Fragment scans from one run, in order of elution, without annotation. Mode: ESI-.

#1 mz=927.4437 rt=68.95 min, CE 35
m/z: 281.203 299.170 325.242 517.311 561.164 649.294 667.305 711.388 765.513 794.856 795.589 807.414 821.397 822.548 839.434 863.112 865.453 882.713 883.432 899.776 909.448
I: 0.04 0.18 0.07 0.23 0.06 0.11 0.13 0.04 0.02 0.03 0.12 0.04 0.48 0.06 1.00 0.03 0.18 0.04 0.27 0.03 0.88

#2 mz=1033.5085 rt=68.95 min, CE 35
m/z: 291.006 307.894 309.260 353.410 397.046 432.717 448.220 685.213 690.803 702.063 703.542 723.200 739.437 828.038 891.567 903.750 911.554 971.486 989.247 1013.648 1014.671 1015.278 1018.697
I: 0.19 0.12 1.00 0.04 0.06 0.08 0.08 0.08 0.18 0.11 0.30 0.04 0.05 0.11 0.04 0.15 0.11 0.21 0.14 0.09 0.14 0.23 0.10

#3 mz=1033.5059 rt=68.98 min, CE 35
m/z: 309.049 353.312 577.411 608.060 617.064 634.865 667.553 683.365 692.938 703.795 757.456 772.850 788.409 805.381 901.366 903.157 904.484 944.042 945.466 971.861 999.118 1015.208
I: 1.00 0.09 0.02 0.14 0.06 0.05 0.05 0.06 0.03 0.17 0.07 0.07 0.05 0.05 0.05 0.20 0.08 0.03 0.04 0.10 0.05 0.40

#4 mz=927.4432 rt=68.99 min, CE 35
m/z: 281.320 299.303 306.894 325.131 351.373 433.207 516.005 517.255 535.361 542.739 545.453 561.362 588.650 649.310 711.261 781.617 795.206 799.375 807.662 821.435 822.260 823.355 839.340 840.269 862.769 865.508 879.118 883.332 909.322
I: 0.06 0.23 0.02 0.11 0.02 0.04 0.02 0.20 0.07 0.03 0.04 0.11 0.03 0.08 0.06 0.03 0.09 0.04 0.02 0.43 0.03 0.04 1.00 0.07 0.02 0.15 0.02 0.32 0.98

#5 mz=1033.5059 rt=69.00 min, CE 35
m/z: 309.120 310.190 657.863 703.676 704.566 858.843 959.737 972.493 990.648 1016.160 1016.791
I: 1.00 0.17 0.12 0.43 0.08 0.08 0.05 0.27 0.10 0.33 0.06

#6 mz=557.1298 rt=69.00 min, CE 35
m/z: 257.136 471.128 495.397 513.123
I: 0.03 0.03 0.02 1.00

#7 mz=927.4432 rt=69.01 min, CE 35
m/z: 278.171 281.151 282.302 299.211 300.252 325.233 325.855 337.839 354.929 357.400 413.412 517.210 518.399 519.134 543.126 561.548 586.153 661.410 704.335 747.774 766.548 778.555 807.878 811.235 817.090 821.089 822.417 823.408 839.749 840.373 864.703 866.281 868.554 884.449 910.398 911.361
I: 0.02 0.03 0.05 0.26 0.03 0.15 0.03 0.04 0.04 0.03 0.04 0.14 0.25 0.07 0.05 0.02 0.03 0.03 0.02 0.04 0.05 0.02 0.10 0.04 0.03 0.03 0.68 0.03 0.30 0.76 0.04 0.15 0.06 0.70 1.00 0.03

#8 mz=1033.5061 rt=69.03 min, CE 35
m/z: 291.360 309.115 310.241 430.357 536.913 684.721 703.851 724.230 825.255 862.268 975.522 1002.510 1008.124 1016.275
I: 0.07 1.00 0.60 0.08 0.11 0.09 0.04 0.07 0.07 0.06 0.05 0.08 0.12 0.39

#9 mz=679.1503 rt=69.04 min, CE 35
m/z: 449.359 588.856 599.628 618.621 635.191 636.217 643.193 660.976
I: 0.03 0.03 0.02 0.02 1.00 0.03 0.05 0.04

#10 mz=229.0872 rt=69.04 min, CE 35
m/z: 174.077 185.159 211.122 214.181
I: 1.00 0.04 0.06 0.04

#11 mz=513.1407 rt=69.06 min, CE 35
m/z: 162.970 191.062 204.920 288.958 349.218 367.041 369.968 385.147 391.274 395.160 396.948 411.377 425.031 439.303 443.470 445.413 451.461 453.298 466.857 469.121 477.119 485.291 494.118 495.222
I: 0.46 0.04 0.04 0.03 1.00 0.09 0.02 0.04 0.02 0.03 0.04 0.05 0.03 0.06 0.02 0.02 0.09 0.03 0.10 0.54 0.09 0.03 0.04 0.14

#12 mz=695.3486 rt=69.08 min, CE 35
m/z: 269.000 279.263 339.119 353.162 391.302 397.214 400.385 413.923 415.248 433.290 436.189 483.214 488.987 505.041 533.626 535.360 563.234 564.463 574.635 578.514 591.349 594.904 597.479 619.360 631.055 633.097 634.568 649.092 651.092 652.865 654.962 659.231 663.399 664.762 675.900 677.612
I: 0.02 0.05 0.08 0.02 0.02 0.06 0.04 0.04 0.17 0.12 0.03 0.04 0.05 0.02 0.04 0.02 0.04 0.02 0.02 0.08 0.05 0.03 0.04 0.02 1.00 0.06 0.09 0.61 0.38 0.07 0.10 0.03 0.03 0.03 0.05 0.06

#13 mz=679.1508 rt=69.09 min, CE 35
m/z: 547.441 625.299 629.151 635.228 642.876 646.830 661.266
I: 0.04 0.02 0.02 1.00 0.03 0.02 0.02

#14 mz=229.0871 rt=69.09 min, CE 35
m/z: 173.936 185.121 211.012 214.135
I: 1.00 0.02 0.04 0.03

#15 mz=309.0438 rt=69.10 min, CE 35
m/z: 229.076 257.073 265.220 275.146 291.327
I: 1.00 0.03 0.02 0.04 0.02

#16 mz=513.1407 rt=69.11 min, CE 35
m/z: 163.059 187.147 205.254 240.999 256.949 294.034 324.838 339.315 349.145 351.250 367.257 402.418 411.002 413.462 419.136 421.309 425.139 435.387 443.472 450.842 452.515 464.763 467.312 469.196 471.042 494.747 495.455 499.299
I: 0.37 0.04 0.02 0.02 0.02 0.05 0.07 0.04 1.00 0.03 0.08 0.06 0.05 0.03 0.02 0.03 0.09 0.02 0.03 0.05 0.03 0.04 0.11 0.46 0.02 0.08 0.13 0.02

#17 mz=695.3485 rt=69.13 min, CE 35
m/z: 311.258 345.263 351.321 397.138 415.223 519.313 563.369 575.117 578.877 630.986 634.605 649.251 651.064 677.428
I: 0.02 0.02 0.02 0.05 0.11 0.02 0.02 0.03 0.03 0.50 0.02 1.00 0.12 0.11

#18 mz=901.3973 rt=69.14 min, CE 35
m/z: 503.256 735.286 823.294 867.349
I: 0.03 0.12 1.00 0.13

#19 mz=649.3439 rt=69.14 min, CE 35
m/z: 397.195 415.245 605.168
I: 0.09 0.05 1.00

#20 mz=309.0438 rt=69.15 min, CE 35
m/z: 229.137
I: 1.00

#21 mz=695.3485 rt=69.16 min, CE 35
m/z: 227.131 328.203 347.264 349.140 366.349 388.402 397.293 415.277 493.856 553.843 561.617 564.141 592.305 600.095 608.340 619.602 620.618 623.322 632.193 649.704 650.324 652.248 668.954 677.447 678.422
I: 0.09 0.06 0.04 0.03 0.03 0.08 0.12 0.02 0.02 0.10 0.05 0.03 0.09 0.02 0.07 0.04 0.02 0.09 0.21 0.31 1.00 0.29 0.02 0.11 0.10

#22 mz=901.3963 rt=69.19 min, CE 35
m/z: 503.253 735.327 823.407 867.330
I: 0.03 0.09 1.00 0.14

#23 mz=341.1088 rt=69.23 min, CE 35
m/z: 100.995 112.946 118.878 125.035 130.962 142.979 148.948 161.014 178.933 183.014 257.163 279.281 295.162 296.250 297.209 299.271 305.199 321.386 322.931
I: 0.07 0.15 0.13 0.02 0.12 0.23 0.05 0.20 1.00 0.05 0.02 0.03 0.04 0.04 0.09 0.02 0.02 0.02 0.20

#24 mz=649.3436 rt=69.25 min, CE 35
m/z: 397.163 415.322 605.141
I: 0.22 0.10 1.00

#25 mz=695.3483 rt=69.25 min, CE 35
m/z: 219.102 270.209 278.193 288.156 323.227 361.258 397.163 398.038 415.453 416.373 422.474 443.078 458.073 466.651 473.390 474.544 482.986 534.122 558.509 578.554 605.739 606.362 613.062 632.098 635.446 642.192 648.135 649.599 650.253 652.024 664.250 677.468 678.114
I: 0.06 0.06 0.02 0.03 0.05 0.10 0.10 0.05 0.20 0.11 0.02 0.03 0.04 0.04 0.17 0.08 0.06 0.04 0.05 0.06 0.02 0.05 0.06 0.21 0.07 0.05 0.04 0.18 1.00 0.13 0.05 0.22 0.04

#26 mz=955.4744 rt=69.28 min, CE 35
m/z: 293.243 308.701 309.332 326.172 327.221 353.102 441.263 471.253 545.314 563.166 589.260 651.359 677.167 695.273 739.190 793.289 805.291 823.443 827.264 849.400 867.365 868.414 877.402 893.411 911.453 936.775 937.424
I: 0.02 0.03 0.07 0.03 0.35 0.04 0.03 0.02 0.21 0.07 0.05 0.03 0.06 0.06 0.03 0.04 0.06 0.10 0.02 0.55 1.00 0.02 0.05 0.06 0.15 0.05 0.76

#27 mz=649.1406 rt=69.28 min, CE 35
m/z: 235.171 251.276 253.210 287.047 305.320 397.208 398.252 415.218 595.450 604.308 606.239 612.957
I: 0.06 0.05 0.04 0.05 0.03 1.00 0.14 0.56 0.03 0.04 0.54 0.02

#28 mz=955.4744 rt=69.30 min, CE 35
m/z: 291.354 292.212 293.137 294.233 309.167 310.132 327.248 328.280 354.186 453.214 459.508 479.696 480.333 527.455 545.318 546.408 563.337 564.175 589.388 590.363 678.220 695.138 696.364 740.416 806.417 824.281 849.767 850.406 851.464 867.269 868.457 878.602 894.180 912.439 937.840 938.467
I: 0.04 0.03 0.03 0.02 0.06 0.10 0.29 0.14 0.03 0.02 0.02 0.02 0.03 0.04 0.14 0.18 0.04 0.08 0.07 0.04 0.08 0.04 0.04 0.02 0.04 0.14 0.16 0.50 0.05 0.12 1.00 0.02 0.10 0.36 0.12 0.94

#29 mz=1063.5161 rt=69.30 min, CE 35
m/z: 308.927 377.125 666.824 783.211 786.885 933.390 945.364 975.360 1001.337 1009.200 1017.215 1019.451 1027.305 1028.039 1045.267
I: 0.85 0.07 0.06 0.03 0.08 0.30 0.02 0.06 0.67 0.15 0.13 0.12 0.22 0.06 1.00

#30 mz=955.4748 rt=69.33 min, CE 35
m/z: 291.181 309.198 327.237 353.279 545.262 563.326 571.342 589.212 677.175 695.440 805.381 823.372 835.426 849.418 867.384 868.340 893.478 911.354 937.403
I: 0.02 0.18 0.46 0.05 0.21 0.10 0.03 0.05 0.03 0.04 0.04 0.12 0.02 0.70 1.00 0.02 0.08 0.28 0.85

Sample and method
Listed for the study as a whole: Petroselinum crispum, blank sample
Acquired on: LTQ-FT (Thermo Fisher Scientific)
Sample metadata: organism: Petroselinum crispum; tissue: shoot; treatment: greenhouse grown, 15N labeled
Title: LC-MS analysis of parsley
